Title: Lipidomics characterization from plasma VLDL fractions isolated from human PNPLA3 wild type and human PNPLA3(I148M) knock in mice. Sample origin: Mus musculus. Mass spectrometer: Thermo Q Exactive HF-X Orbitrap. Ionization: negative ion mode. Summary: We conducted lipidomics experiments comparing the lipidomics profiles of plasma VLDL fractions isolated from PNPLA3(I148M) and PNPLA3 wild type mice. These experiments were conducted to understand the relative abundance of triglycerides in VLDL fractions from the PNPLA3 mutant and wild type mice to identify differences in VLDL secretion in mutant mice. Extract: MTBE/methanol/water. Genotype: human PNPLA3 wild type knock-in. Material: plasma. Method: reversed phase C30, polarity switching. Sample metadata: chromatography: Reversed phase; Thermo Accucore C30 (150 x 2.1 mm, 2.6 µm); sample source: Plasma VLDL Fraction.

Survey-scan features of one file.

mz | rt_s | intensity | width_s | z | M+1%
762.6022 | 440 | 1.3e5 | 18 | 1 | 56
347.8761 | 440 | 9.0e4 | 5 | - | -
470.9133 | 440 | 8.9e4 | 29 | - | -
532.9313 | 440 | 7.2e4 | 19 | - | -
726.6465 | 441 | 2.6e5 | 41 | 1 | 34
256.9555 | 441 | 8.6e4 | 62 | - | -
248.8309 | 443 | 1.0e5 | 26 | - | -
736.5867 | 443 | 1.0e5 | 11 | - | -
249.9639 | 443 | 8.7e4 | 11 | - | -
262.9897 | 443 | 8.1e4 | 43 | - | -
249.0021 | 443 | 2.7e5 | 13 | - | -
207.9309 | 445 | 2.2e5 | 4 | - | -
210.8838 | 445 | 2.1e5 | 4 | - | -
212.8818 | 445 | 1.5e5 | 6 | - | -
250.9806 | 445 | 1.3e5 | 40 | - | -
208.0726 | 447 | 9.1e4 | 49 | - | -
249.2196 | 448 | 8.4e4 | 7 | - | -
249.1178 | 449 | 1.0e5 | 83 | - | -
224.9894 | 450 | 1.1e5 | 11 | - | -
212.9107 | 450 | 9.0e4 | 25 | - | -
249.9639 | 450 | 9.9e4 | 9 | - | -
396.8916 | 450 | 7.7e4 | 41 | - | -
534.8671 | 450 | 7.6e4 | 30 | - | -
743.5960 | 451 | 1.2e5 | 23 | - | -
249.2140 | 451 | 1.0e5 | 9 | - | -
250.1605 | 451 | 8.5e4 | 48 | - | -
844.9491 | 451 | 8.1e4 | 10 | - | -
247.7946 | 451 | 7.8e4 | 33 | - | -
747.6182 | 452 | 2.5e5 | 38 | - | -
243.0605 | 452 | 8.8e4 | 39 | - | -
248.9325 | 453 | 1.1e5 | 11 | - | -
690.7843 | 453 | 8.6e4 | 20 | - | -
249.0099 | 454 | 1.8e5 | 11 | - | -
248.8265 | 454 | 8.8e4 | 26 | - | -
736.5867 | 455 | 9.6e4 | 31 | - | -
224.9923 | 457 | 1.3e5 | 56 | - | -
467.3209 | 458 | 1.1e5 | 7 | - | -
556.8716 | 458 | 9.0e4 | 11 | - | -
727.6502 | 458 | 7.3e4 | 22 | - | -
514.8940 | 461 | 1.0e5 | 74 | - | -
249.0096 | 462 | 1.4e5 | 14 | - | -
248.9495 | 463 | 3.0e5 | 50 | - | -
212.9108 | 463 | 7.8e4 | 7 | - | -
242.1765 | 464 | 8.2e4 | 10 | - | -
670.8386 | 464 | 8.1e4 | 18 | - | -
248.8286 | 465 | 1.0e5 | 40 | - | -
376.0680 | 465 | 7.9e4 | 29 | - | -
504.8764 | 465 | 7.1e4 | 21 | - | -
325.1845 | 465 | 9.0e4 | 80 | - | -
249.9640 | 467 | 9.8e4 | 12 | - | -
249.0020 | 468 | 2.5e5 | 27 | - | -
346.9973 | 468 | 8.7e4 | 6 | - | -
256.9554 | 469 | 7.2e4 | 8 | - | -
267.0680 | 470 | 8.6e4 | 17 | - | -
249.1201 | 470 | 7.7e4 | 4 | - | -
359.1083 | 471 | 9.1e4 | 116 | - | -
294.9540 | 471 | 7.4e4 | 21 | - | -
249.1171 | 476 | 8.5e4 | 27 | - | -
242.1766 | 478 | 7.6e4 | 17 | - | -
353.9548 | 479 | 8.0e4 | 22 | - | -
722.5049 | 480 | 7.7e4 | 4 | - | -
299.0981 | 481 | 7.9e4 | 16 | - | -
244.1139 | 483 | 8.4e4 | 41 | - | -
256.9555 | 486 | 7.8e4 | 13 | - | -
247.7945 | 488 | 8.7e4 | 65 | - | -
210.8839 | 489 | 2.3e5 | 4 | - | -
362.8759 | 489 | 9.1e4 | 7 | - | -
376.0681 | 489 | 8.3e4 | 45 | - | -
249.9635 | 492 | 8.6e4 | 18 | - | -
237.0757 | 492 | 8.3e4 | 25 | - | -
494.8524 | 495 | 7.2e4 | 6 | - | -
201.0989 | 496 | 7.4e4 | 23 | - | -
239.0671 | 496 | 7.1e4 | 4 | - | -
224.9876 | 498 | 1.2e5 | 11 | - | -
586.8379 | 498 | 8.8e4 | 27 | - | -
793.6299 | 500 | 1.3e5 | 11 | - | -
249.9639 | 500 | 9.6e4 | 19 | - | -
576.8826 | 500 | 9.6e4 | 10 | - | -
638.8135 | 500 | 8.6e4 | 18 | - | -
492.8559 | 500 | 8.1e4 | 22 | - | -
844.9485 | 500 | 7.6e4 | 12 | - | -
249.0022 | 501 | 3.1e5 | 18 | - | -
249.1202 | 501 | 7.6e4 | 13 | - | -
460.8921 | 501 | 7.2e4 | 6 | - | -
346.9975 | 502 | 9.0e4 | 33 | - | -
602.8539 | 502 | 8.7e4 | 17 | - | -
372.1140 | 503 | 9.2e4 | 60 | - | -
249.2138 | 503 | 8.5e4 | 19 | - | -
668.8426 | 503 | 8.0e4 | 17 | - | -
514.8940 | 504 | 9.8e4 | 35 | - | -
367.1353 | 504 | 8.1e4 | 29 | - | -
262.9897 | 506 | 7.3e4 | 29 | - | -
249.0096 | 509 | 1.3e5 | 20 | - | -
248.9366 | 510 | 1.5e5 | 8 | - | -
248.8301 | 510 | 9.4e4 | 33 | - | -
249.1171 | 512 | 1.0e5 | 48 | - | -
605.4069 | 513 | 1.8e5 | 5 | 1 | 36
212.9107 | 515 | 2.3e5 | 4 | - | -
514.9213 | 515 | 7.9e4 | 46 | - | -
299.0981 | 515 | 7.3e4 | 18 | - | -
249.2188 | 518 | 7.4e4 | 6 | - | -
249.0020 | 519 | 2.5e5 | 16 | - | -
602.8539 | 519 | 7.9e4 | 4 | - | -
346.9975 | 520 | 1.2e5 | 4 | - | -
311.1691 | 520 | 1.1e5 | 65 | - | -
250.1605 | 520 | 8.6e4 | 30 | - | -
249.0060 | 521 | 3.4e5 | 78 | - | -
224.9879 | 521 | 1.3e5 | 18 | - | -
236.9299 | 521 | 7.4e4 | 19 | - | -
294.9540 | 522 | 9.1e4 | 35 | - | -
210.8838 | 524 | 8.1e4 | 19 | - | -
424.8887 | 524 | 7.6e4 | 22 | - | -
224.9905 | 525 | 1.2e5 | 14 | - | -
472.9361 | 525 | 8.9e4 | 34 | - | -
396.8916 | 526 | 1.0e5 | 41 | - | -
458.8950 | 526 | 9.0e4 | 12 | - | -
249.9640 | 526 | 7.3e4 | 14 | - | -
804.5084 | 527 | 9.6e4 | 5 | - | -
343.1242 | 527 | 8.4e4 | 12 | - | -
249.0096 | 528 | 1.3e5 | 15 | - | -
212.9649 | 528 | 8.3e4 | 55 | - | -
378.9326 | 528 | 7.5e4 | 9 | - | -
624.4256 | 529 | 1.4e5 | 13 | - | -
230.0414 | 529 | 7.2e4 | 91 | - | -
359.1082 | 530 | 9.5e4 | 26 | - | -
376.0680 | 530 | 8.5e4 | 27 | - | -
540.9237 | 532 | 7.5e4 | 24 | - | -
237.0758 | 532 | 7.5e4 | 12 | - | -
299.0980 | 534 | 7.2e4 | 17 | - | -
248.8304 | 535 | 1.0e5 | 19 | - | -
250.9806 | 535 | 7.2e4 | 46 | - | -
249.0019 | 535 | 2.7e5 | 12 | - | -
456.8983 | 535 | 7.3e4 | 30 | - | -
248.9409 | 536 | 2.8e5 | 27 | - | -
762.5363 | 542 | 2.0e5 | 8 | 1 | 48
642.8075 | 542 | 7.2e4 | 6 | - | -
362.9418 | 543 | 7.6e4 | 12 | - | -
299.0982 | 543 | 7.5e4 | 7 | - | -
634.8814 | 545 | 7.4e4 | 8 | - | -
248.9370 | 547 | 1.4e5 | 13 | - | -
325.1844 | 547 | 8.7e4 | 19 | - | -
267.0681 | 547 | 7.7e4 | 26 | - | -
466.9448 | 547 | 7.2e4 | 15 | - | -
747.6178 | 548 | 9.7e4 | 87 | - | -
248.9538 | 549 | 3.3e5 | 8 | - | -
250.1604 | 550 | 9.3e4 | 24 | - | -
249.0102 | 550 | 1.5e5 | 35 | - | -
245.9890 | 552 | 8.4e4 | 66 | - | -
688.9580 | 552 | 8.7e4 | 18 | - | -
247.7947 | 552 | 8.3e4 | 28 | - | -
248.8312 | 552 | 8.1e4 | 14 | - | -
262.9897 | 552 | 8.1e4 | 11 | - | -
242.1766 | 552 | 7.1e4 | 12 | - | -
236.9298 | 553 | 8.4e4 | 7 | - | -
369.8786 | 556 | 7.9e4 | 27 | - | -
582.8823 | 556 | 7.7e4 | 13 | - | -
362.9416 | 556 | 7.7e4 | 6 | - | -
376.0680 | 557 | 8.1e4 | 14 | - | -
224.9877 | 559 | 1.4e5 | 25 | - | -
249.9641 | 559 | 8.3e4 | 6 | - | -
500.9069 | 559 | 8.3e4 | 15 | - | -
248.9402 | 561 | 3.0e5 | 33 | - | -
248.9448 | 562 | 3.1e5 | 59 | - | -
212.9107 | 562 | 3.0e5 | 4 | - | -
590.8983 | 562 | 8.1e4 | 7 | - | -
726.6454 | 563 | 8.6e4 | 39 | - | -
556.8718 | 563 | 7.2e4 | 6 | - | -
242.1766 | 564 | 8.3e4 | 17 | - | -
640.8099 | 567 | 9.5e4 | 11 | - | -
330.1119 | 567 | 7.9e4 | 5 | - | -
248.7300 | 568 | 1.4e5 | 40 | - | -
230.0415 | 568 | 7.6e4 | 51 | - | -
582.8819 | 569 | 7.7e4 | 10 | - | -
346.9974 | 569 | 8.2e4 | 58 | - | -
579.3910 | 570 | 2.0e5 | 7 | 1 | 54
458.8947 | 570 | 7.1e4 | 48 | - | -
456.8978 | 572 | 8.7e4 | 5 | - | -
248.8270 | 574 | 8.9e4 | 57 | - | -
550.9455 | 575 | 8.0e4 | 5 | - | -
249.0020 | 577 | 3.1e5 | 88 | - | -
248.8309 | 577 | 1.0e5 | 10 | - | -
750.5367 | 578 | 8.1e4 | 7 | - | -
353.9547 | 578 | 8.2e4 | 16 | - | -
325.1845 | 579 | 8.1e4 | 28 | - | -
357.1159 | 580 | 7.3e4 | 12 | - | -
224.9841 | 581 | 1.4e5 | 47 | - | -
814.6020 | 581 | 7.9e4 | 20 | - | -
249.9633 | 582 | 9.0e4 | 14 | - | -
582.9087 | 582 | 7.8e4 | 47 | - | -
267.0680 | 582 | 7.7e4 | 28 | - | -
243.0604 | 583 | 9.0e4 | 149 | - | -
224.9884 | 585 | 1.3e5 | 9 | - | -
249.9639 | 585 | 9.2e4 | 19 | - | -
550.9452 | 585 | 8.3e4 | 42 | - | -
236.9298 | 585 | 1.0e5 | 45 | - | -
658.8199 | 585 | 7.5e4 | 14 | - | -
838.9486 | 587 | 8.4e4 | 45 | - | -
331.9731 | 589 | 1.3e5 | 32 | - | -
242.1766 | 589 | 8.1e4 | 12 | - | -
330.1120 | 589 | 7.9e4 | 24 | - | -
248.8277 | 590 | 8.5e4 | 19 | - | -
316.9485 | 591 | 2.3e5 | 11 | - | -
244.1139 | 592 | 1.1e5 | 135 | - | -
393.9436 | 592 | 7.2e4 | 7 | - | -
248.8304 | 593 | 9.6e4 | 16 | - | -
249.2140 | 593 | 8.6e4 | 12 | - | -
247.7948 | 594 | 7.7e4 | 52 | - | -
250.1604 | 595 | 8.4e4 | 81 | - | -
761.5461 | 595 | 7.2e4 | 4 | - | -
212.9649 | 596 | 7.3e4 | 64 | - | -
446.3775 | 597 | 8.8e4 | 6 | - | -
250.9806 | 598 | 7.5e4 | 14 | - | -
262.9897 | 600 | 9.5e4 | 55 | - | -
249.1201 | 600 | 7.3e4 | 12 | - | -
237.0757 | 602 | 7.7e4 | 60 | - | -
248.9373 | 603 | 1.7e5 | 21 | - | -
616.8702 | 607 | 7.7e4 | 10 | - | -
248.9325 | 609 | 1.1e5 | 8 | - | -
353.9549 | 609 | 7.8e4 | 19 | - | -
770.5761 | 609 | 7.3e4 | 5 | - | -
248.8267 | 610 | 7.9e4 | 7 | - | -
378.9188 | 616 | 1.9e5 | 19 | - | -
452.9233 | 616 | 1.1e5 | 89 | - | -
849.5486 | 616 | 7.8e4 | 8 | - | -
769.5724 | 616 | 1.2e5 | 37 | - | -
253.1448 | 616 | 8.3e4 | 19 | - | -
701.5855 | 617 | 2.9e5 | 41 | 1 | 60
719.5361 | 617 | 2.1e5 | 8 | 1 | 37
248.8281 | 617 | 9.4e4 | 19 | - | -
838.9483 | 617 | 8.2e4 | 36 | - | -
822.5312 | 623 | 1.6e5 | 8 | - | -
249.9638 | 623 | 9.5e4 | 12 | - | -
726.6459 | 624 | 9.3e4 | 34 | - | -
242.1766 | 624 | 7.9e4 | 28 | - | -
245.9890 | 624 | 7.8e4 | 35 | - | -
904.6033 | 624 | 9.2e4 | 4 | - | -
280.0899 | 624 | 8.0e4 | 34 | - | -
248.7295 | 626 | 1.4e5 | 23 | - | -
249.2141 | 626 | 1.1e5 | 42 | - | -
814.6017 | 626 | 9.3e4 | 6 | - | -
357.1167 | 626 | 7.8e4 | 16 | - | -
376.0679 | 626 | 7.6e4 | 21 | - | -
845.5894 | 627 | 8.7e4 | 8 | - | -
396.8914 | 628 | 9.1e4 | 7 | - | -
262.9895 | 629 | 7.5e4 | 7 | - | -
249.9636 | 631 | 1.1e5 | 24 | - | -
640.8104 | 631 | 9.2e4 | 66 | - | -
642.8072 | 631 | 8.6e4 | 27 | - | -
212.9107 | 631 | 3.4e5 | 5 | - | -
224.9828 | 631 | 1.4e5 | 26 | - | -
749.5462 | 632 | 7.5e4 | 11 | - | -
248.8301 | 633 | 8.4e4 | 9 | - | -
236.9300 | 634 | 1.5e5 | 5 | - | -
210.8839 | 634 | 1.3e5 | 6 | - | -
250.9807 | 634 | 1.0e5 | 32 | - | -
299.9193 | 634 | 9.4e4 | 7 | - | -
242.1766 | 635 | 9.4e4 | 23 | - | -
249.1173 | 635 | 9.1e4 | 41 | - | -
814.6014 | 636 | 8.7e4 | 30 | - | -
247.7947 | 636 | 7.8e4 | 17 | - | -
658.8200 | 636 | 7.7e4 | 21 | - | -
458.8945 | 637 | 7.6e4 | 26 | - | -
455.1514 | 637 | 7.2e4 | 8 | - | -
248.9369 | 640 | 1.7e5 | 5 | - | -
248.8261 | 640 | 8.3e4 | 6 | - | -
330.1120 | 641 | 9.3e4 | 42 | - | -
237.0757 | 641 | 7.4e4 | 69 | - | -
311.1693 | 642 | 8.1e4 | 18 | - | -
353.9546 | 642 | 7.6e4 | 22 | - | -
248.9410 | 643 | 3.3e5 | 83 | - | -
304.9144 | 644 | 9.0e4 | 17 | - | -
798.5309 | 647 | 1.3e5 | 9 | - | -
638.8135 | 647 | 8.9e4 | 53 | - | -
534.9317 | 649 | 7.2e4 | 27 | - | -
262.9897 | 650 | 8.2e4 | 36 | - | -
760.4932 | 651 | 1.2e5 | 7 | - | -
582.9096 | 652 | 9.0e4 | 7 | - | -
384.9485 | 652 | 7.6e4 | 47 | - | -
446.9066 | 653 | 1.3e5 | 55 | - | -
249.9636 | 653 | 1.0e5 | 20 | - | -
300.0814 | 654 | 9.3e4 | 13 | - | -
735.5826 | 654 | 8.1e4 | 17 | - | -
249.2196 | 654 | 7.2e4 | 9 | - | -
652.4571 | 654 | 1.9e5 | 12 | 1 | 46
845.5909 | 654 | 1.3e5 | 8 | - | -
325.1844 | 654 | 1.0e5 | 16 | - | -
230.0415 | 654 | 7.2e4 | 110 | - | -
353.9548 | 655 | 7.1e4 | 8 | - | -
455.1517 | 656 | 7.7e4 | 12 | - | -
248.9973 | 657 | 2.9e5 | 50 | - | -
250.1605 | 657 | 9.0e4 | 16 | - | -
775.5337 | 658 | 1.9e5 | 11 | - | -
245.9890 | 659 | 9.6e4 | 6 | - | -
231.0485 | 659 | 7.8e4 | 10 | - | -
249.0234 | 660 | 1.4e5 | 71 | - | -
818.5569 | 661 | 1.1e5 | 6 | - | -
249.1203 | 661 | 8.9e4 | 7 | - | -
534.9317 | 661 | 7.5e4 | 6 | - | -
249.0098 | 661 | 1.5e5 | 21 | - | -
248.7307 | 661 | 1.3e5 | 10 | - | -
248.8289 | 661 | 1.1e5 | 33 | - | -
208.0726 | 663 | 9.2e4 | 120 | - | -
727.6010 | 666 | 8.5e4 | 9 | - | -
304.9145 | 667 | 7.1e4 | 8 | - | -
652.8290 | 669 | 1.3e5 | 14 | - | -
249.9638 | 669 | 1.2e5 | 6 | - | -
602.8542 | 669 | 9.2e4 | 49 | - | -
315.0820 | 669 | 8.5e4 | 6 | - | -
242.1765 | 669 | 9.0e4 | 8 | - | -
868.5340 | 670 | 1.4e5 | 17 | 1 | 49
249.1170 | 670 | 8.7e4 | 10 | - | -
765.5783 | 670 | 7.9e4 | 5 | - | -
490.8581 | 670 | 7.8e4 | 3 | - | -
658.8203 | 671 | 8.6e4 | 35 | - | -
306.1062 | 672 | 3.1e5 | 270 | - | -
353.9549 | 672 | 7.6e4 | 21 | - | -
249.9637 | 673 | 1.2e5 | 7 | - | -
786.5098 | 673 | 1.1e5 | 10 | - | -
248.7310 | 673 | 1.0e5 | 8 | - | -
492.8561 | 673 | 8.2e4 | 18 | - | -
218.0781 | 673 | 7.9e4 | 11 | - | -
848.5469 | 674 | 3.3e5 | 9 | 1 | 54
836.5469 | 674 | 2.8e5 | 10 | 1 | 53
514.9214 | 674 | 8.5e4 | 64 | - | -
315.1035 | 674 | 7.2e4 | 15 | - | -
458.8949 | 676 | 7.9e4 | 23 | - | -
604.8520 | 676 | 2.0e5 | 82 | - | -
736.4943 | 676 | 9.5e4 | 5 | - | -
253.1448 | 676 | 9.3e4 | 53 | - | -
918.5500 | 677 | 1.3e5 | 10 | - | -
588.8361 | 677 | 7.5e4 | 16 | - | -
248.9405 | 678 | 2.7e5 | 13 | - | -
793.6309 | 678 | 9.0e4 | 27 | - | -
634.8811 | 678 | 7.3e4 | 32 | - | -
778.5696 | 679 | 2.4e5 | 6 | 1 | 53
249.0144 | 679 | 9.0e4 | 10 | - | -
315.0819 | 679 | 8.2e4 | 10 | - | -
249.9638 | 680 | 1.4e5 | 5 | - | -
249.1176 | 680 | 9.4e4 | 23 | - | -
574.8850 | 681 | 2.0e5 | 66 | - | -
248.8262 | 681 | 9.2e4 | 10 | - | -
344.0911 | 681 | 8.3e4 | 29 | - | -
618.8679 | 682 | 2.4e5 | 68 | - | -
249.0098 | 682 | 1.6e5 | 8 | - | -
642.8075 | 682 | 9.3e4 | 63 | - | -
243.0604 | 683 | 1.0e5 | 47 | - | -
862.5619 | 684 | 1.1e5 | 13 | - | -
248.8298 | 684 | 9.3e4 | 7 | - | -
876.5750 | 684 | 8.7e4 | 4 | - | -
668.8422 | 684 | 7.6e4 | 13 | - | -
399.1507 | 684 | 7.2e4 | 12 | - | -
248.9495 | 684 | 2.4e5 | 49 | - | -
250.1603 | 684 | 9.6e4 | 53 | - | -
632.8838 | 684 | 7.5e4 | 11 | - | -
248.9447 | 685 | 2.6e5 | 13 | - | -
346.9975 | 685 | 9.0e4 | 28 | - | -
247.7947 | 685 | 8.0e4 | 43 | - | -
763.5623 | 686 | 2.0e5 | 9 | 1 | 54
925.5075 | 686 | 1.8e5 | 7 | 1 | 63
466.9450 | 686 | 9.7e4 | 29 | - | -
993.4941 | 687 | 1.3e5 | 4 | - | -
372.1272 | 687 | 1.1e5 | 64 | - | -
607.4224 | 687 | 1.0e5 | 7 | - | -
386.1300 | 687 | 7.5e4 | 35 | - | -
249.9636 | 688 | 1.4e5 | 12 | - | -
640.8106 | 688 | 1.2e5 | 42 | - | -
500.9068 | 688 | 8.2e4 | 94 | - | -
245.9889 | 688 | 7.4e4 | 8 | - | -
357.0644 | 689 | 1.4e5 | 35 | - | -
582.9094 | 689 | 1.3e5 | 29 | - | -
267.0680 | 689 | 1.2e5 | 75 | - | -
590.8980 | 690 | 9.0e4 | 58 | - | -
556.8717 | 690 | 8.8e4 | 21 | - | -
542.8540 | 690 | 7.1e4 | 24 | - | -
233.9309 | 692 | 2.6e5 | 5 | - | -
894.5494 | 692 | 1.6e5 | 10 | - | -
236.9298 | 692 | 1.4e5 | 16 | - | -
232.9319 | 692 | 1.3e5 | 8 | - | -
362.8761 | 692 | 1.2e5 | 12 | - | -
299.9190 | 692 | 1.1e5 | 7 | - | -
610.8432 | 692 | 1.0e5 | 33 | - | -
250.9806 | 692 | 8.8e4 | 39 | - | -
616.8706 | 692 | 8.2e4 | 66 | - | -
951.5232 | 692 | 1.6e5 | 6 | - | -
396.8915 | 692 | 1.5e5 | 42 | - | -
634.8812 | 692 | 8.8e4 | 16 | - | -
688.9585 | 692 | 8.7e4 | 43 | - | -
701.5862 | 692 | 7.4e4 | 14 | - | -
414.1248 | 693 | 9.0e4 | 40 | - | -
262.9897 | 694 | 1.1e5 | 39 | - | -
355.0874 | 694 | 9.2e4 | 49 | - | -
413.0909 | 694 | 8.5e4 | 24 | - | -
471.9436 | 694 | 7.5e4 | 7 | - | -
762.5101 | 695 | 1.0e5 | 5 | - | -
439.4162 | 695 | 9.4e4 | 7 | - | -
508.8944 | 695 | 7.4e4 | 15 | - | -
358.0864 | 695 | 7.4e4 | 27 | - | -
249.9639 | 696 | 1.4e5 | 10 | - | -
901.5078 | 696 | 1.1e5 | 5 | - | -
457.1671 | 696 | 7.5e4 | 30 | - | -
